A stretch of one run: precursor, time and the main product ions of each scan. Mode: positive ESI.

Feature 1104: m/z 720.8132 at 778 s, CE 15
'145.051': 30;
'154.051': 43;
'156.067': 26;
'167.114': 17;
'173.057': 22;
'185.094': 21;
'202.071': 100;
'220.077': 36;
'220.085': 38;
'382.139': 25;
'407.196': 23;
'539.230': 26;
'593.252': 17;
'613.780': 16;
'683.317': 25;
'694.028': 23;
'712.323': 19;
'712.808': 35

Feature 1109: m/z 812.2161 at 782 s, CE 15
'129.102': 100;
'136.064': 73;
'163.071': 81;
'184.071': 97;
'187.071': 75;
'505.940': 64;
'610.676': 81;
'629.330': 81;
'667.811': 73;
'720.808': 68;
'743.804': 66;
'759.959': 87;
'760.017': 60;
'778.961': 58;
'787.246': 63;
'795.388': 70;
'795.990': 60;
'810.420': 66

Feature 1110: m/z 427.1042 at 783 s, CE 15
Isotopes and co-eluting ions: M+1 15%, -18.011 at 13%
'119.035': 5;
'136.062': 100;
'137.066': 12;
'158.950': 11;
'166.956': 4;
'184.962': 13;
'184.967': 48;
'238.920': 4;
'244.040': 100;
'245.043': 8;
'246.925': 4;
'305.997': 4;
'324.324': 4;
'341.011': 4;
'350.015': 9;
'350.025': 15;
'409.096': 6;
'412.321': 4

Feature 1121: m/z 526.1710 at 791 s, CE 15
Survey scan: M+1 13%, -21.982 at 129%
'114.092': 4;
'138.054': 4;
'143.030': 4;
'201.171': 9;
'201.177': 3;
'244.082': 2;
'305.083': 100;
'305.111': 2;
'306.087': 10;
'307.088': 3;
'334.194': 2;
'347.095': 7;
'365.105': 16;
'406.129': 17;
'407.113': 3;
'467.135': 22;
'526.173': 38

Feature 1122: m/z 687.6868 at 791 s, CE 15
'101.074': 53;
'129.104': 40;
'136.063': 32;
'184.072': 100;
'209.095': 41;
'221.085': 33;
'223.084': 33;
'315.191': 30;
'347.099': 47;
'401.229': 33;
'509.147': 44;
'527.156': 62;
'570.623': 30;
'620.280': 35;
'626.996': 29;
'629.182': 81;
'684.671': 40;
'687.678': 42

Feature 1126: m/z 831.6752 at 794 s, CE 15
'129.100': 12;
'147.065': 22;
'207.032': 21;
'221.084': 51;
'226.156': 12;
'266.998': 21;
'281.050': 69;
'326.966': 13;
'341.018': 33;
'342.016': 16;
'355.069': 100;
'356.065': 18;
'356.077': 20;
'711.355': 11;
'786.469': 14;
'811.569': 10;
'818.391': 16;
'828.920': 13

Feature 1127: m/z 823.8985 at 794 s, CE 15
'101.072': 40;
'110.072': 50;
'129.102': 74;
'136.076': 90;
'137.170': 64;
'155.081': 53;
'445.226': 46;
'525.191': 42;
'566.766': 41;
'707.590': 50;
'778.971': 100;
'785.382': 45;
'791.743': 51;
'810.219': 46;
'812.398': 40;
'817.164': 40;
'819.444': 57;
'822.368': 45

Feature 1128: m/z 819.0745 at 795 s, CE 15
'110.072': 46;
'126.055': 31;
'129.103': 48;
'155.082': 30;
'169.099': 41;
'186.091': 39;
'226.114': 33;
'476.222': 36;
'549.936': 30;
'679.826': 36;
'682.353': 41;
'725.996': 100;
'755.358': 32;
'762.884': 36;
'777.435': 34;
'799.880': 37;
'811.740': 30;
'812.068': 39

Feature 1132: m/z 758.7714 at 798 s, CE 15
'110.071': 10;
'129.103': 17;
'147.065': 22;
'199.070': 10;
'207.032': 9;
'221.085': 25;
'245.081': 10;
'264.804': 9;
'266.998': 15;
'281.050': 100;
'281.058': 23;
'282.053': 16;
'316.113': 19;
'326.967': 23;
'341.018': 40;
'342.020': 16;
'724.133': 10;
'754.414': 10

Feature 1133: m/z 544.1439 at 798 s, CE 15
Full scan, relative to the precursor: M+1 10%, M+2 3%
'126.056': 17;
'136.001': 19;
'158.096': 17;
'158.135': 15;
'284.118': 13;
'321.048': 31;
'322.068': 18;
'323.050': 21;
'323.063': 33;
'345.118': 12;
'411.685': 16;
'423.109': 13;
'424.095': 17;
'426.174': 19;
'450.243': 12;
'485.761': 25;
'544.139': 100;
'544.152': 93

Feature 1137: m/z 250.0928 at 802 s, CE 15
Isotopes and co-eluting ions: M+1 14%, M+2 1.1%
'105.133': 6;
'108.043': 6;
'130.079': 8;
'134.057': 5;
'134.062': 10;
'134.080': 6;
'136.061': 100;
'144.190': 7;
'148.112': 6;
'152.058': 11;
'162.974': 6;
'178.097': 31;
'189.071': 7;
'191.005': 7;
'203.116': 6;
'206.120': 11;
'232.079': 6;
'250.094': 32

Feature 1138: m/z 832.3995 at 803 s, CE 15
'110.070': 13;
'120.079': 13;
'129.102': 26;
'147.066': 23;
'149.045': 15;
'207.032': 15;
'221.084': 37;
'266.997': 25;
'281.052': 62;
'282.052': 20;
'341.017': 31;
'355.067': 100;
'355.076': 21;
'356.069': 23;
'357.068': 16;
'503.106': 14;
'815.890': 17;
'815.952': 13

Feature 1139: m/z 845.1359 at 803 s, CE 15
'110.071': 70;
'130.065': 52;
'645.126': 44;
'647.353': 47;
'739.908': 48;
'762.646': 44;
'788.875': 42;
'790.118': 59;
'792.789': 100;
'793.109': 50;
'803.452': 45;
'807.130': 46;
'807.296': 59;
'829.094': 60;
'835.683': 43;
'840.864': 47;
'841.221': 61;
'841.673': 44

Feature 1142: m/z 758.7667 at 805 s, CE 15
'110.071': 12;
'121.896': 12;
'129.103': 25;
'147.063': 15;
'149.046': 12;
'207.032': 14;
'281.051': 100;
'282.049': 29;
'283.047': 14;
'288.118': 12;
'316.109': 12;
'316.118': 15;
'326.967': 13;
'341.017': 43;
'355.068': 15;
'415.035': 24;
'429.834': 12;
'740.749': 12

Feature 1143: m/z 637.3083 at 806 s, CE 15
'120.079': 15;
'129.102': 68;
'136.060': 18;
'186.130': 12;
'213.086': 29;
'222.124': 11;
'226.118': 30;
'247.076': 14;
'249.271': 27;
'278.071': 19;
'280.784': 15;
'304.136': 12;
'344.126': 15;
'420.703': 11;
'517.275': 22;
'556.617': 14;
'631.636': 22;
'637.307': 100

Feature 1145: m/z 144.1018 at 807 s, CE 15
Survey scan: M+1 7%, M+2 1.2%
'116.063': 100;
'130.059': 73;
'144.105': 76

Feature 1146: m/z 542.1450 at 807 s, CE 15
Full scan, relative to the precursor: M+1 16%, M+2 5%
'109.070': 8;
'129.101': 6;
'129.107': 10;
'144.046': 6;
'169.046': 25;
'207.129': 8;
'260.056': 6;
'268.130': 10;
'297.171': 7;
'321.052': 7;
'321.059': 21;
'389.167': 6;
'390.699': 6;
'400.244': 6;
'422.110': 9;
'439.188': 7;
'513.301': 7;
'542.146': 100

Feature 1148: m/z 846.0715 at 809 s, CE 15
'110.071': 43;
'129.101': 49;
'130.048': 32;
'181.108': 35;
'676.275': 100;
'706.043': 34;
'778.439': 38;
'783.736': 31;
'790.902': 35;
'803.787': 39;
'807.228': 56;
'808.994': 48;
'817.531': 43;
'824.087': 40;
'832.641': 47;
'841.966': 46;
'842.611': 53;
'844.128': 56

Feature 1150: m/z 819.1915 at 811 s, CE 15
'110.073': 41;
'111.073': 36;
'120.083': 59;
'129.102': 100;
'130.049': 68;
'136.060': 55;
'136.075': 45;
'169.133': 39;
'549.287': 40;
'738.771': 62;
'743.943': 40;
'753.111': 40;
'767.639': 48;
'772.724': 43;
'800.906': 38;
'805.642': 41;
'812.186': 42;
'817.233': 35

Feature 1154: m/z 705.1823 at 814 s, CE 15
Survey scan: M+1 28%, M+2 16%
'110.071': 1;
'121.863': 1;
'129.103': 1;
'131.822': 1;
'138.978': 1;
'162.072': 1;
'165.903': 1;
'586.301': 1;
'644.657': 1;
'645.159': 1;
'646.171': 1;
'705.183': 100

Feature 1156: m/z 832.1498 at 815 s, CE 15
'110.072': 45;
'129.103': 55;
'147.066': 41;
'221.083': 70;
'281.050': 100;
'355.069': 94;
'356.075': 22;
'415.033': 25;
'627.839': 22;
'653.367': 24;
'734.495': 34;
'754.211': 23;
'821.782': 23;
'827.597': 38;
'828.382': 22;
'828.655': 38;
'830.250': 31;
'830.579': 27

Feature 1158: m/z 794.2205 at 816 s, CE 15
'110.071': 100;
'129.103': 31;
'195.114': 31;
'198.090': 20;
'226.118': 21;
'570.289': 20;
'617.312': 35;
'675.174': 30;
'685.341': 20;
'689.490': 33;
'695.746': 22;
'736.156': 22;
'736.399': 28;
'741.410': 21;
'781.025': 28;
'784.387': 37;
'786.462': 20;
'786.968': 25

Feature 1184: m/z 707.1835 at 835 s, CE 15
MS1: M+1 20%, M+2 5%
'100.033': 1;
'102.014': 1;
'102.077': 1;
'106.969': 1;
'110.853': 1;
'122.890': 1;
'126.055': 1;
'200.840': 1;
'233.766': 1;
'283.320': 1;
'399.035': 1;
'699.784': 1;
'707.184': 100

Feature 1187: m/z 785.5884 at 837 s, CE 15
'110.072': 38;
'129.103': 86;
'136.062': 44;
'136.074': 46;
'184.070': 36;
'184.078': 47;
'325.121': 33;
'552.298': 32;
'631.794': 36;
'689.330': 38;
'712.351': 40;
'714.097': 62;
'742.173': 34;
'745.680': 38;
'747.866': 32;
'751.355': 35;
'772.381': 46;
'781.928': 100

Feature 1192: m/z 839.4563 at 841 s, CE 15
'110.072': 100;
'120.082': 25;
'129.102': 88;
'197.130': 21;
'240.131': 21;
'543.275': 22;
'705.183': 23;
'754.633': 22;
'766.900': 29;
'779.389': 30;
'800.167': 34;
'808.746': 32;
'811.884': 30;
'818.833': 20;
'820.380': 20;
'831.561': 25;
'832.658': 34;
'832.884': 43

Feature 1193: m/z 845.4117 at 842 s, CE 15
'110.071': 100;
'129.102': 77;
'201.121': 30;
'697.756': 72;
'738.865': 32;
'770.741': 28;
'775.525': 29;
'778.710': 34;
'802.809': 37;
'803.702': 37;
'809.418': 44;
'814.771': 59;
'823.396': 32;
'826.983': 31;
'827.218': 90;
'839.077': 56;
'839.422': 40;
'841.656': 47

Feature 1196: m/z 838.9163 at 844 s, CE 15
'101.996': 74;
'110.071': 98;
'114.893': 57;
'129.102': 100;
'197.130': 53;
'752.269': 58;
'765.919': 79;
'793.408': 56;
'797.986': 97;
'802.831': 61;
'810.271': 54;
'810.606': 71;
'812.448': 56;
'818.448': 73;
'818.777': 64;
'822.111': 60;
'827.550': 53;
'837.403': 59

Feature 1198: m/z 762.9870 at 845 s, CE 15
'110.068': 44;
'110.072': 100;
'129.099': 65;
'129.103': 93;
'130.052': 98;
'155.080': 62;
'281.053': 57;
'648.656': 83;
'656.618': 47;
'660.512': 48;
'665.293': 62;
'682.158': 58;
'689.202': 78;
'693.963': 59;
'716.731': 45;
'728.721': 55;
'741.365': 46;
'757.705': 51

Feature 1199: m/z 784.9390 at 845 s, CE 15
'110.071': 83;
'115.087': 46;
'120.082': 40;
'129.103': 38;
'141.103': 45;
'169.132': 70;
'169.136': 48;
'170.196': 66;
'598.514': 39;
'705.841': 47;
'714.336': 59;
'726.150': 59;
'754.749': 47;
'756.459': 40;
'757.602': 57;
'780.142': 45;
'781.723': 38;
'783.394': 100

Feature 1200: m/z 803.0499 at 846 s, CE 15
'110.070': 100;
'120.081': 71;
'129.099': 35;
'129.103': 84;
'136.075': 51;
'194.085': 39;
'691.371': 38;
'756.904': 41;
'762.940': 35;
'766.543': 46;
'770.716': 49;
'771.127': 37;
'773.959': 42;
'781.365': 42;
'787.594': 60;
'789.266': 47;
'797.437': 40;
'801.440': 47

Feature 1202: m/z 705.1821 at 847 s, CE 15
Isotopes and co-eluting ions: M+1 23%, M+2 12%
'704.196': 1;
'705.183': 100

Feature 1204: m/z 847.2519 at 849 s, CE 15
'110.068': 48;
'110.072': 41;
'129.103': 100;
'702.863': 63;
'720.751': 40;
'789.777': 44;
'799.183': 42;
'803.311': 46;
'808.759': 49;
'812.390': 46;
'815.628': 40;
'826.373': 39;
'826.400': 54;
'841.011': 42;
'841.769': 48;
'843.691': 57;
'844.803': 55;
'845.404': 49

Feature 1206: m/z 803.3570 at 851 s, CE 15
'110.072': 100;
'129.101': 94;
'201.124': 54;
'239.115': 45;
'622.725': 51;
'663.351': 53;
'710.427': 49;
'714.758': 56;
'727.365': 61;
'732.706': 52;
'739.122': 56;
'760.858': 60;
'773.238': 69;
'782.901': 60;
'786.381': 52;
'793.762': 48;
'795.944': 83;
'799.401': 51

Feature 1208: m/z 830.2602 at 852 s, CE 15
'129.103': 37;
'136.077': 22;
'178.794': 32;
'197.094': 27;
'230.237': 26;
'267.002': 29;
'281.053': 42;
'355.066': 37;
'355.072': 38;
'763.436': 22;
'773.359': 74;
'780.902': 27;
'786.583': 25;
'795.215': 38;
'807.015': 24;
'814.676': 27;
'825.097': 25;
'830.260': 100

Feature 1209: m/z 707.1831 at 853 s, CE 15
'110.068': 4;
'126.056': 3;
'129.103': 6;
'197.130': 3;
'244.135': 3;
'255.133': 3;
'367.107': 3;
'529.320': 3;
'530.250': 3;
'576.036': 3;
'618.317': 3;
'633.767': 6;
'642.398': 4;
'656.646': 3;
'686.515': 3;
'696.576': 3;
'703.936': 9;
'707.186': 100

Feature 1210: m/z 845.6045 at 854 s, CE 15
'110.070': 63;
'120.081': 64;
'129.102': 93;
'136.077': 100;
'771.966': 58;
'793.678': 58;
'801.992': 54;
'809.703': 53;
'810.693': 77;
'819.317': 75;
'824.931': 94;
'832.397': 52;
'835.125': 57;
'839.421': 60;
'839.742': 59;
'841.572': 81;
'842.027': 94;
'843.903': 61

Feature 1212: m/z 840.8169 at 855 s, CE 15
'110.072': 100;
'120.079': 82;
'129.102': 93;
'732.705': 37;
'778.345': 36;
'787.083': 38;
'788.218': 37;
'792.397': 38;
'793.186': 40;
'793.426': 36;
'796.727': 40;
'805.406': 39;
'814.537': 51;
'816.580': 59;
'824.314': 40;
'828.962': 64;
'829.347': 58;
'835.926': 39

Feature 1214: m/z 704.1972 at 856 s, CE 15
'120.081': 3;
'127.976': 3;
'129.104': 6;
'141.171': 4;
'144.849': 4;
'174.224': 3;
'178.172': 3;
'223.170': 3;
'238.022': 3;
'245.818': 3;
'312.680': 3;
'483.107': 32;
'484.112': 6;
'505.710': 3;
'584.161': 10;
'644.136': 3;
'697.964': 3;
'704.198': 100

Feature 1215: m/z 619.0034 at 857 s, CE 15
'129.103': 12;
'136.064': 9;
'223.030': 10;
'234.163': 9;
'435.286': 8;
'480.746': 8;
'500.296': 9;
'514.298': 10;
'521.762': 8;
'538.977': 12;
'539.992': 10;
'549.288': 8;
'560.775': 11;
'565.683': 8;
'581.317': 13;
'604.320': 10;
'613.005': 10;
'619.006': 100

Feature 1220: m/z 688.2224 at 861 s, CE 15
'117.148': 2;
'129.102': 6;
'208.925': 3;
'305.084': 10;
'318.379': 3;
'347.094': 15;
'348.101': 2;
'365.104': 5;
'407.113': 7;
'467.135': 100;
'468.139': 19;
'486.967': 4;
'509.148': 9;
'527.153': 7;
'568.184': 22;
'569.188': 4;
'629.180': 5;
'688.225': 39

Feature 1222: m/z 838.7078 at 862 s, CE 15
'110.071': 100;
'129.104': 99;
'130.051': 40;
'204.909': 35;
'582.266': 36;
'720.775': 40;
'726.197': 34;
'732.657': 33;
'741.536': 35;
'766.232': 42;
'767.246': 34;
'780.383': 42;
'794.520': 34;
'794.900': 42;
'803.193': 37;
'809.161': 50;
'826.393': 41;
'836.152': 45

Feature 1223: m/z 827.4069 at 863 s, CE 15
'110.072': 44;
'120.082': 44;
'129.103': 100;
'136.061': 34;
'136.075': 57;
'162.077': 36;
'169.135': 38;
'404.316': 34;
'655.355': 40;
'674.060': 41;
'700.347': 35;
'711.335': 35;
'711.773': 69;
'727.045': 47;
'782.755': 66;
'786.139': 35;
'808.740': 39;
'827.401': 74

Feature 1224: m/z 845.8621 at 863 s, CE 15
'101.072': 51;
'129.103': 100;
'729.510': 44;
'739.384': 53;
'754.719': 64;
'766.035': 46;
'769.930': 46;
'773.393': 45;
'787.042': 46;
'805.567': 58;
'812.439': 45;
'815.929': 53;
'817.546': 96;
'827.699': 57;
'838.123': 53;
'841.129': 45;
'842.695': 62;
'843.924': 45

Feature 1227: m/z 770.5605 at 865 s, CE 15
'110.071': 27;
'129.103': 100;
'187.071': 17;
'226.118': 18;
'240.136': 16;
'627.343': 18;
'636.362': 15;
'654.463': 20;
'672.669': 16;
'692.759': 21;
'707.227': 15;
'720.588': 19;
'753.223': 18;
'755.203': 19;
'759.936': 15;
'762.620': 21;
'770.555': 33;
'770.571': 23

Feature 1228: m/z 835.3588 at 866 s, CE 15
'110.072': 50;
'114.065': 43;
'129.103': 100;
'130.053': 43;
'136.076': 41;
'155.081': 43;
'213.842': 63;
'221.085': 67;
'281.049': 47;
'731.149': 44;
'786.842': 57;
'806.789': 54;
'809.083': 59;
'810.493': 40;
'817.048': 54;
'823.205': 48;
'828.512': 41;
'831.429': 44

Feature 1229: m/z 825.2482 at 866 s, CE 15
'110.071': 84;
'136.075': 84;
'181.061': 69;
'467.136': 83;
'669.505': 70;
'688.227': 94;
'692.619': 100;
'746.328': 88;
'750.775': 92;
'754.411': 99;
'755.528': 98;
'770.741': 78;
'777.613': 76;
'781.178': 69;
'784.168': 97;
'793.176': 74;
'814.635': 93;
'823.696': 73

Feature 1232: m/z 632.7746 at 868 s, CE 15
'109.866': 13;
'138.923': 18;
'201.082': 13;
'359.165': 11;
'362.045': 16;
'377.055': 23;
'506.095': 25;
'540.251': 10;
'566.754': 25;
'575.756': 28;
'588.276': 11;
'615.263': 11;
'624.260': 42;
'624.273': 21;
'624.749': 11;
'624.768': 19;
'625.263': 12;
'632.777': 100

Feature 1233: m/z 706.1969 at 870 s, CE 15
'110.062': 7;
'110.071': 9;
'129.102': 15;
'167.119': 9;
'181.098': 7;
'258.143': 7;
'483.109': 11;
'484.111': 26;
'485.103': 8;
'534.255': 7;
'548.623': 7;
'568.600': 8;
'603.336': 7;
'651.074': 7;
'668.532': 7;
'695.543': 7;
'700.596': 7;
'706.197': 100

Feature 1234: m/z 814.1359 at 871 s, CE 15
'103.055': 42;
'110.071': 54;
'120.081': 100;
'129.102': 96;
'136.075': 41;
'136.079': 44;
'226.120': 55;
'599.853': 39;
'704.630': 41;
'712.943': 57;
'720.987': 46;
'760.113': 55;
'774.710': 53;
'797.381': 45;
'800.056': 48;
'805.741': 48;
'806.653': 57;
'812.447': 38

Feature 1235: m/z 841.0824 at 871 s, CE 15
'110.070': 94;
'120.081': 43;
'129.100': 46;
'129.103': 100;
'136.075': 89;
'708.553': 50;
'727.215': 45;
'747.681': 65;
'778.377': 60;
'784.132': 46;
'787.043': 74;
'808.821': 50;
'809.591': 42;
'814.218': 52;
'821.091': 80;
'826.407': 78;
'838.404': 64;
'839.413': 44

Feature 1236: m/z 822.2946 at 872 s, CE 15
'110.072': 63;
'120.083': 34;
'129.103': 100;
'130.052': 28;
'136.074': 38;
'136.079': 25;
'155.084': 21;
'226.118': 39;
'671.050': 27;
'702.384': 25;
'715.364': 24;
'758.623': 21;
'783.644': 24;
'792.660': 22;
'803.503': 22;
'818.062': 26;
'820.049': 27;
'820.300': 22

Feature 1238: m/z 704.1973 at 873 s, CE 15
'105.882': 10;
'105.909': 6;
'128.093': 7;
'137.093': 6;
'139.078': 6;
'147.827': 8;
'150.091': 9;
'150.133': 12;
'152.030': 6;
'258.730': 7;
'267.044': 6;
'268.152': 13;
'312.274': 13;
'339.705': 6;
'483.110': 35;
'584.154': 13;
'667.254': 8;
'704.197': 100

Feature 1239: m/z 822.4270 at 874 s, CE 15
'110.073': 81;
'120.082': 48;
'129.101': 100;
'129.106': 39;
'136.076': 82;
'141.103': 38;
'147.006': 55;
'715.779': 37;
'719.520': 43;
'748.406': 38;
'752.899': 46;
'755.438': 43;
'767.851': 46;
'767.999': 50;
'774.320': 48;
'816.921': 38;
'819.947': 43;
'820.435': 58

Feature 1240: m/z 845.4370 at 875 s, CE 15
'110.073': 42;
'120.080': 45;
'129.100': 31;
'136.075': 59;
'660.032': 36;
'769.353': 30;
'785.900': 55;
'788.696': 34;
'802.939': 32;
'816.291': 39;
'819.653': 47;
'820.887': 33;
'822.168': 33;
'836.011': 100;
'838.997': 34;
'839.625': 31;
'840.880': 52;
'842.633': 37

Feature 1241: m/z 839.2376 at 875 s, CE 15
'110.073': 98;
'127.087': 56;
'129.101': 100;
'136.075': 76;
'141.103': 51;
'553.041': 50;
'638.620': 55;
'693.816': 43;
'774.616': 62;
'780.979': 82;
'783.378': 57;
'787.225': 43;
'817.912': 65;
'827.595': 56;
'828.407': 91;
'829.028': 43;
'837.104': 76;
'839.233': 49

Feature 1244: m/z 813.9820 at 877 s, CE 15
'102.931': 44;
'102.992': 41;
'104.907': 41;
'110.072': 100;
'114.949': 55;
'119.025': 53;
'120.081': 75;
'129.101': 48;
'136.074': 79;
'215.087': 57;
'783.629': 45;
'787.672': 47;
'797.763': 41;
'800.606': 42;
'802.554': 40;
'806.187': 46;
'807.094': 99;
'812.380': 51

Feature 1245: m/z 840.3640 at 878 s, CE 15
'110.071': 72;
'120.082': 56;
'129.102': 100;
'136.075': 85;
'659.064': 50;
'734.897': 51;
'770.530': 56;
'772.655': 46;
'773.469': 58;
'775.688': 49;
'777.161': 61;
'800.976': 56;
'803.385': 48;
'817.222': 56;
'826.995': 58;
'830.394': 53;
'834.096': 59;
'837.893': 83

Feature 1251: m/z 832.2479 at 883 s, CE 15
'136.078': 22;
'197.126': 23;
'221.085': 65;
'266.998': 72;
'267.006': 31;
'281.050': 100;
'341.016': 29;
'355.066': 74;
'355.073': 69;
'356.069': 47;
'694.782': 22;
'777.397': 25;
'777.803': 24;
'818.305': 24;
'825.840': 31;
'825.893': 29;
'826.602': 36;
'826.880': 29

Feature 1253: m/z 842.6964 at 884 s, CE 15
'110.071': 60;
'120.081': 60;
'129.102': 100;
'136.076': 71;
'164.976': 38;
'547.879': 37;
'726.709': 43;
'729.285': 40;
'743.638': 50;
'766.152': 41;
'788.426': 48;
'806.337': 37;
'822.475': 38;
'823.429': 50;
'835.804': 77;
'836.554': 37;
'838.183': 54;
'838.315': 46

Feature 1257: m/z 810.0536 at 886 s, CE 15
'110.071': 32;
'120.080': 100;
'127.038': 32;
'144.066': 45;
'145.050': 62;
'198.893': 43;
'205.137': 33;
'584.258': 33;
'659.604': 32;
'669.132': 40;
'731.387': 32;
'759.502': 43;
'772.655': 36;
'783.005': 34;
'793.682': 45;
'794.300': 55;
'802.844': 37;
'805.784': 33

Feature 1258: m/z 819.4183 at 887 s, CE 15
'110.072': 59;
'120.081': 48;
'129.102': 100;
'225.210': 79;
'722.402': 39;
'775.542': 51;
'793.611': 39;
'802.402': 38;
'805.719': 44;
'806.529': 60;
'806.771': 62;
'809.674': 37;
'809.698': 38;
'810.444': 81;
'811.408': 43;
'813.888': 43;
'815.300': 43;
'816.707': 51

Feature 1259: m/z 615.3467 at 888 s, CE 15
'102.054': 48;
'104.053': 46;
'126.059': 64;
'129.102': 94;
'130.048': 40;
'146.063': 40;
'174.059': 37;
'185.036': 32;
'231.044': 73;
'232.048': 50;
'303.101': 52;
'352.390': 33;
'357.069': 50;
'374.136': 40;
'542.298': 30;
'557.161': 42;
'606.333': 57;
'615.348': 100

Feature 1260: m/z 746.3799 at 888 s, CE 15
'115.085': 23;
'120.081': 62;
'129.102': 100;
'134.050': 22;
'136.077': 49;
'201.123': 22;
'209.093': 26;
'226.120': 50;
'602.836': 20;
'639.308': 21;
'644.355': 27;
'644.858': 19;
'686.378': 26;
'686.574': 28;
'686.757': 27;
'687.386': 22;
'708.146': 26;
'710.370': 19

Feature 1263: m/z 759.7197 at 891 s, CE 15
'120.080': 65;
'129.102': 100;
'136.075': 22;
'147.067': 43;
'201.122': 20;
'221.085': 55;
'226.116': 18;
'266.999': 18;
'281.049': 78;
'281.056': 55;
'282.054': 43;
'283.048': 42;
'326.966': 40;
'341.017': 41;
'644.349': 24;
'644.849': 23;
'749.420': 25;
'749.964': 17

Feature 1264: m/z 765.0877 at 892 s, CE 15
'110.072': 17;
'120.083': 36;
'129.103': 62;
'136.077': 21;
'195.114': 15;
'334.178': 18;
'477.916': 21;
'577.567': 24;
'687.335': 15;
'693.364': 18;
'734.643': 16;
'737.240': 18;
'742.171': 15;
'747.410': 15;
'749.984': 24;
'754.922': 22;
'765.080': 83;
'765.092': 100

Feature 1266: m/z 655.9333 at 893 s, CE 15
'129.069': 56;
'129.102': 100;
'181.112': 53;
'359.209': 57;
'432.735': 51;
'483.114': 58;
'516.939': 62;
'525.271': 48;
'526.310': 44;
'537.865': 82;
'541.294': 47;
'586.324': 70;
'590.820': 47;
'594.806': 45;
'598.842': 53;
'599.645': 45;
'628.170': 60;
'636.761': 47

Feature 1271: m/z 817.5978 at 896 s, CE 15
'127.090': 39;
'129.102': 95;
'136.075': 100;
'591.237': 42;
'706.983': 44;
'760.565': 37;
'760.943': 45;
'765.161': 38;
'769.679': 48;
'774.400': 37;
'775.175': 39;
'779.371': 41;
'802.851': 37;
'805.807': 50;
'806.387': 37;
'813.394': 54;
'815.182': 59;
'815.306': 56

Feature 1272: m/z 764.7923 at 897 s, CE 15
'110.071': 40;
'120.082': 79;
'129.104': 61;
'136.075': 100;
'559.628': 26;
'585.309': 24;
'665.859': 24;
'691.420': 33;
'696.135': 25;
'697.770': 42;
'702.290': 31;
'708.033': 24;
'718.091': 26;
'735.768': 23;
'746.680': 23;
'747.217': 32;
'750.680': 36;
'753.390': 48

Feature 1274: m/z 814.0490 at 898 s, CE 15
'120.081': 47;
'129.102': 100;
'136.075': 35;
'155.055': 24;
'161.866': 28;
'368.449': 23;
'397.817': 20;
'644.361': 21;
'644.852': 28;
'686.573': 23;
'720.996': 23;
'767.046': 29;
'774.343': 26;
'775.945': 24;
'790.617': 25;
'798.802': 36;
'808.554': 26;
'812.493': 30

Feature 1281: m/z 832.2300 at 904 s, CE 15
'110.072': 14;
'147.067': 20;
'207.032': 15;
'221.085': 48;
'222.085': 11;
'266.995': 20;
'267.001': 18;
'281.050': 89;
'282.051': 17;
'283.048': 12;
'326.966': 12;
'341.012': 14;
'341.019': 18;
'355.068': 100;
'356.065': 18;
'357.067': 13;
'400.983': 14;
'832.236': 11

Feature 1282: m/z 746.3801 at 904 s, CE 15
'120.082': 95;
'129.103': 100;
'136.076': 64;
'226.115': 39;
'227.105': 39;
'602.683': 46;
'676.434': 56;
'681.195': 40;
'686.798': 38;
'702.011': 48;
'708.699': 51;
'714.035': 44;
'720.583': 42;
'720.799': 43;
'728.406': 57;
'732.379': 57;
'738.961': 61;
'740.044': 48

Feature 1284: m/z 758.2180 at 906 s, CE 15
'147.066': 27;
'149.046': 9;
'207.032': 17;
'221.085': 29;
'267.002': 10;
'281.051': 100;
'282.051': 24;
'283.049': 11;
'324.986': 5;
'326.965': 16;
'326.972': 6;
'341.018': 40;
'342.018': 13;
'355.068': 12;
'415.033': 12;
'429.085': 9;
'503.108': 8;
'758.218': 8

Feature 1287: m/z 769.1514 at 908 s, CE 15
'113.071': 52;
'120.081': 100;
'127.053': 48;
'129.099': 71;
'129.103': 98;
'363.181': 56;
'645.834': 47;
'668.911': 54;
'680.069': 55;
'681.339': 59;
'701.352': 50;
'703.404': 98;
'705.370': 48;
'714.044': 60;
'728.352': 49;
'739.512': 63;
'742.571': 66;
'745.019': 58

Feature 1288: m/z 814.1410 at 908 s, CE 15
'120.080': 75;
'129.102': 100;
'136.076': 40;
'209.091': 40;
'226.122': 45;
'667.099': 37;
'686.363': 40;
'737.362': 43;
'746.334': 46;
'756.117': 40;
'764.394': 47;
'764.531': 53;
'764.659': 52;
'769.348': 38;
'772.947': 65;
'795.152': 80;
'795.890': 62;
'797.396': 36

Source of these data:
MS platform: Waters SYNAPT G2-S
